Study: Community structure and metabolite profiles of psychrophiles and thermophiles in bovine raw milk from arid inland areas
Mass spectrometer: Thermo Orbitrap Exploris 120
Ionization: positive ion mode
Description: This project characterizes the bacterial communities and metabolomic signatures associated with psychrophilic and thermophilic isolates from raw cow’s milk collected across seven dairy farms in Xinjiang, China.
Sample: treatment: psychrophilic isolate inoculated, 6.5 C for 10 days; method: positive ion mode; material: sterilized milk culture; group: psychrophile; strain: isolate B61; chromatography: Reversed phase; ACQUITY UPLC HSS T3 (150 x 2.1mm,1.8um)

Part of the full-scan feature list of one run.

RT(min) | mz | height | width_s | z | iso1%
6.23 | 125.071 | 1.2e5 | 7 | - | -
6.23 | 345.131 | 1.0e5 | 2 | - | -
6.23 | 824.655 | 9.5e4 | 10 | - | -
6.23 | 460.272 | 9.4e4 | 2 | - | -
6.23 | 371.317 | 8.9e4 | 25 | - | -
6.23 | 233.139 | 8.9e4 | 1 | - | -
6.23 | 395.368 | 8.3e4 | 13 | - | -
6.23 | 249.184 | 5.2e4 | 3 | - | -
6.24 | 437.195 | 3.6e5 | 3 | - | -
6.24 | 393.241 | 1.5e5 | 42 | - | -
6.24 | 293.136 | 1.4e5 | 2 | - | -
6.24 | 457.205 | 1.2e5 | 3 | - | -
6.24 | 392.256 | 9.7e4 | 2 | - | -
6.24 | 181.123 | 9.4e4 | 3 | - | -
6.24 | 109.101 | 8.9e4 | 4 | - | -
6.24 | 280.097 | 8.8e4 | 13 | - | -
6.24 | 707.392 | 2.1e5 | 31 | - | -
6.24 | 475.347 | 1.2e5 | 11 | - | -
6.24 | 694.450 | 1.1e5 | 7 | - | -
6.24 | 212.201 | 1.1e5 | 3 | - | -
6.24 | 785.589 | 7.9e4 | 10 | - | -
6.24 | 395.332 | 6.8e4 | 3 | - | -
6.24 | 383.204 | 6.6e4 | 7 | - | -
6.24 | 355.287 | 6.5e4 | 3 | - | -
6.24 | 287.314 | 5.9e4 | 4 | - | -
6.25 | 347.219 | 3.6e5 | 3 | 1 | 29
6.25 | 369.183 | 3.0e5 | 2 | - | -
6.25 | 529.462 | 2.2e5 | 27 | 1 | 35
6.25 | 307.228 | 1.8e5 | 3 | - | -
6.25 | 198.186 | 1.1e5 | 6 | - | -
6.25 | 734.571 | 1.1e5 | 3 | - | -
6.25 | 915.564 | 9.7e4 | 4 | - | -
6.25 | 385.348 | 7.8e4 | 12 | - | -
6.25 | 540.448 | 6.9e4 | 3 | - | -
6.25 | 175.148 | 6.5e4 | 4 | - | -
6.25 | 414.241 | 3.5e5 | 2 | - | -
6.25 | 197.096 | 3.4e5 | 2 | - | -
6.25 | 391.165 | 3.1e5 | 2 | - | -
6.25 | 325.238 | 2.9e5 | 2 | 1 | 26
6.25 | 132.102 | 2.8e5 | 35 | - | -
6.25 | 386.210 | 1.1e5 | 2 | - | -
6.26 | 209.154 | 2.4e5 | 3 | - | -
6.26 | 433.329 | 2.2e5 | 3 | 2 | 63
6.26 | 338.292 | 1.8e5 | 3 | - | -
6.26 | 127.112 | 1.7e5 | 3 | - | -
6.26 | 240.233 | 1.3e5 | 9 | - | -
6.26 | 570.459 | 8.6e4 | 6 | - | -
6.26 | 392.843 | 8.6e4 | 10 | - | -
6.26 | 338.408 | 6.9e4 | 2 | - | -
6.26 | 235.170 | 6.8e4 | 41 | - | -
6.26 | 446.404 | 4.6e5 | 3 | 1 | 28
6.26 | 328.226 | 2.2e5 | 2 | - | -
6.26 | 399.348 | 2.0e5 | 4 | - | -
6.26 | 359.242 | 1.3e5 | 9 | - | -
6.26 | 351.301 | 9.7e4 | 2 | - | -
6.26 | 267.196 | 6.0e4 | 4 | - | -
6.27 | 302.269 | 2.9e5 | 2 | 1 | 28
6.27 | 504.324 | 9.4e4 | 6 | - | -
6.27 | 430.389 | 8.7e4 | 3 | - | -
6.27 | 985.643 | 1.7e5 | 3 | 1 | 64
6.27 | 367.337 | 9.9e4 | 5 | - | -
6.28 | 456.442 | 2.8e5 | 2 | - | -
6.28 | 676.681 | 2.7e5 | 10 | - | -
6.28 | 100.012 | 2.3e5 | 3 | - | -
6.28 | 386.364 | 1.9e5 | 3 | - | -
6.28 | 811.603 | 9.2e4 | 3 | - | -
6.28 | 711.520 | 6.3e4 | 4 | - | -
6.28 | 189.081 | 5.4e4 | 3 | - | -
6.28 | 356.352 | 3.8e5 | 3 | 1 | 36
6.28 | 283.263 | 1.0e5 | 4 | - | -
6.28 | 523.473 | 1.0e5 | 8 | - | -
6.28 | 186.956 | 9.4e4 | 3 | - | -
6.28 | 559.518 | 9.3e4 | 4 | - | -
6.28 | 720.465 | 9.0e4 | 9 | - | -
6.28 | 482.334 | 8.7e4 | 2 | - | -
6.28 | 309.258 | 8.1e4 | 2 | - | -
6.28 | 280.264 | 2.8e5 | 4 | - | -
6.28 | 113.096 | 2.5e5 | 2 | - | -
6.28 | 268.264 | 1.6e5 | 2 | - | -
6.28 | 440.318 | 1.3e5 | 3 | - | -
6.28 | 812.617 | 9.8e4 | 5 | - | -
6.28 | 408.352 | 7.6e4 | 3 | - | -
6.28 | 323.322 | 5.9e4 | 3 | - | -
6.29 | 320.257 | 1.8e5 | 3 | - | -
6.29 | 115.076 | 1.5e5 | 3 | - | -
6.29 | 304.309 | 9.5e4 | 3 | - | -
6.29 | 215.126 | 9.1e4 | 10 | - | -
6.29 | 423.180 | 1.2e5 | 2 | - | -
6.29 | 129.091 | 1.0e5 | 4 | - | -
6.29 | 263.237 | 9.4e4 | 7 | - | -
6.29 | 239.149 | 9.1e4 | 19 | - | -
6.29 | 179.107 | 8.4e4 | 3 | - | -
6.29 | 137.108 | 8.2e4 | 3 | - | -
6.29 | 398.216 | 8.1e4 | 3 | - | -
6.29 | 547.472 | 8.0e4 | 3 | - | -
6.29 | 184.170 | 7.3e4 | 7 | - | -
6.29 | 227.201 | 6.1e4 | 3 | - | -
6.30 | 369.352 | 9.6e4 | 4 | - | -
6.30 | 414.168 | 9.5e4 | 2 | - | -
6.30 | 556.443 | 9.1e4 | 4 | - | -
6.30 | 418.336 | 9.0e4 | 3 | - | -
6.30 | 808.586 | 8.6e4 | 3 | - | -
6.30 | 770.570 | 7.8e4 | 3 | - | -
6.30 | 281.267 | 7.0e4 | 3 | - | -
6.30 | 742.541 | 6.4e4 | 3 | - | -
6.30 | 553.511 | 8.9e4 | 2 | - | -
6.30 | 170.154 | 7.8e4 | 2 | - | -
6.30 | 281.248 | 7.3e4 | 3 | - | -
6.30 | 595.157 | 7.2e4 | 4 | - | -
6.31 | 391.246 | 3.9e5 | 3 | - | -
6.31 | 197.154 | 1.7e5 | 3 | - | -
6.31 | 564.463 | 1.4e5 | 3 | - | -
6.31 | 226.217 | 1.3e5 | 12 | - | -
6.31 | 425.215 | 1.0e5 | 7 | - | -
6.31 | 740.522 | 8.9e4 | 7 | - | -
6.31 | 303.305 | 2.7e5 | 14 | - | -
6.31 | 351.253 | 2.4e5 | 1 | - | -
6.31 | 354.933 | 1.6e5 | 55 | - | -
6.31 | 340.285 | 1.2e5 | 3 | - | -
6.31 | 369.265 | 1.2e5 | 3 | - | -
6.31 | 123.092 | 1.1e5 | 15 | - | -
6.31 | 577.177 | 9.2e4 | 2 | - | -
6.31 | 748.621 | 7.5e4 | 6 | - | -
6.31 | 229.143 | 7.2e4 | 2 | - | -
6.31 | 596.168 | 6.7e4 | 2 | - | -
6.32 | 372.348 | 3.5e5 | 3 | - | -
6.32 | 381.343 | 2.6e5 | 33 | - | -
6.32 | 282.280 | 1.9e5 | 10 | - | -
6.32 | 600.507 | 1.1e5 | 13 | - | -
6.32 | 677.684 | 9.0e4 | 2 | - | -
6.32 | 686.406 | 8.8e4 | 5 | - | -
6.32 | 875.716 | 8.2e4 | 1 | - | -
6.32 | 742.197 | 5.6e4 | 2 | - | -
6.32 | 746.567 | 1.2e5 | 11 | - | -
6.32 | 195.994 | 7.8e4 | 3 | - | -
6.32 | 688.454 | 6.5e4 | 1 | - | -
6.33 | 761.588 | 2.0e5 | 45 | - | -
6.33 | 509.279 | 1.4e5 | 22 | - | -
6.33 | 254.248 | 1.3e5 | 16 | - | -
6.33 | 255.232 | 3.3e5 | 5 | 1 | 24
6.33 | 427.252 | 1.9e5 | 16 | - | -
6.33 | 332.223 | 1.6e5 | 2 | - | -
6.33 | 238.162 | 1.0e5 | 12 | - | -
6.33 | 127.039 | 9.1e4 | 5 | - | -
6.33 | 230.248 | 8.3e4 | 6 | - | -
6.33 | 712.235 | 8.3e4 | 3 | - | -
6.33 | 335.220 | 7.2e4 | 8 | - | -
6.34 | 112.021 | 8.0e4 | 6 | - | -
6.34 | 584.453 | 4.2e5 | 2 | 1 | 32
6.34 | 430.389 | 1.8e5 | 3 | - | -
6.34 | 296.331 | 1.0e5 | 5 | - | -
6.34 | 885.496 | 9.8e4 | 13 | - | -
6.34 | 392.288 | 8.2e4 | 2 | - | -
6.34 | 600.470 | 7.2e4 | 3 | - | -
6.34 | 100.942 | 5.3e4 | 2 | - | -
6.35 | 338.400 | 1.5e5 | 4 | - | -
6.35 | 512.416 | 1.2e5 | 15 | - | -
6.35 | 385.836 | 1.1e5 | 5 | - | -
6.35 | 374.363 | 1.0e5 | 1 | - | -
6.35 | 231.124 | 8.5e4 | 6 | - | -
6.35 | 237.222 | 1.3e5 | 4 | - | -
6.35 | 454.337 | 8.5e4 | 2 | - | -
6.36 | 706.329 | 2.2e5 | 2 | - | -
6.36 | 732.556 | 1.5e5 | 29 | - | -
6.36 | 720.465 | 9.7e4 | 3 | - | -
6.36 | 253.216 | 8.1e4 | 4 | - | -
6.36 | 198.186 | 7.4e4 | 6 | - | -
6.36 | 327.079 | 4.4e5 | 3 | 1 | 24
6.36 | 338.385 | 2.1e5 | 5 | - | -
6.36 | 407.847 | 9.2e4 | 3 | - | -
6.36 | 217.649 | 8.3e4 | 1 | - | -
6.37 | 130.050 | 2.2e5 | 17 | - | -
6.37 | 191.143 | 1.3e5 | 3 | - | -
6.37 | 711.284 | 1.2e5 | 2 | - | -
6.37 | 212.201 | 9.9e4 | 8 | - | -
6.37 | 342.374 | 9.8e4 | 5 | - | -
6.37 | 538.621 | 9.4e4 | 3 | - | -
6.37 | 437.374 | 3.7e5 | 3 | 1 | 45
6.37 | 816.281 | 2.6e5 | 2 | 1 | 53
6.37 | 454.427 | 1.1e5 | 1 | - | -
6.37 | 445.368 | 8.3e4 | 6 | - | -
6.37 | 844.312 | 8.3e4 | 1 | - | -
6.37 | 303.232 | 7.3e4 | 2 | - | -
6.38 | 821.236 | 2.5e5 | 2 | - | -
6.38 | 438.267 | 1.6e5 | 18 | - | -
6.38 | 772.585 | 1.0e5 | 4 | - | -
6.38 | 113.017 | 1.0e5 | 8 | - | -
6.38 | 137.107 | 7.2e4 | 4 | - | -
6.38 | 287.314 | 6.8e4 | 2 | - | -
6.38 | 709.479 | 5.4e4 | 2 | - | -
6.38 | 237.661 | 2.9e5 | 12 | - | -
6.38 | 286.338 | 2.0e5 | 4 | - | -
6.38 | 946.779 | 1.0e5 | 4 | - | -
6.38 | 424.452 | 9.9e4 | 5 | - | -
6.38 | 443.334 | 7.8e4 | 3 | - | -
6.38 | 143.082 | 7.1e4 | 5 | - | -
6.38 | 132.531 | 5.1e4 | 2 | - | -
6.39 | 338.300 | 1.8e5 | 3 | - | -
6.39 | 219.196 | 1.5e5 | 3 | - | -
6.39 | 734.571 | 1.4e5 | 5 | - | -
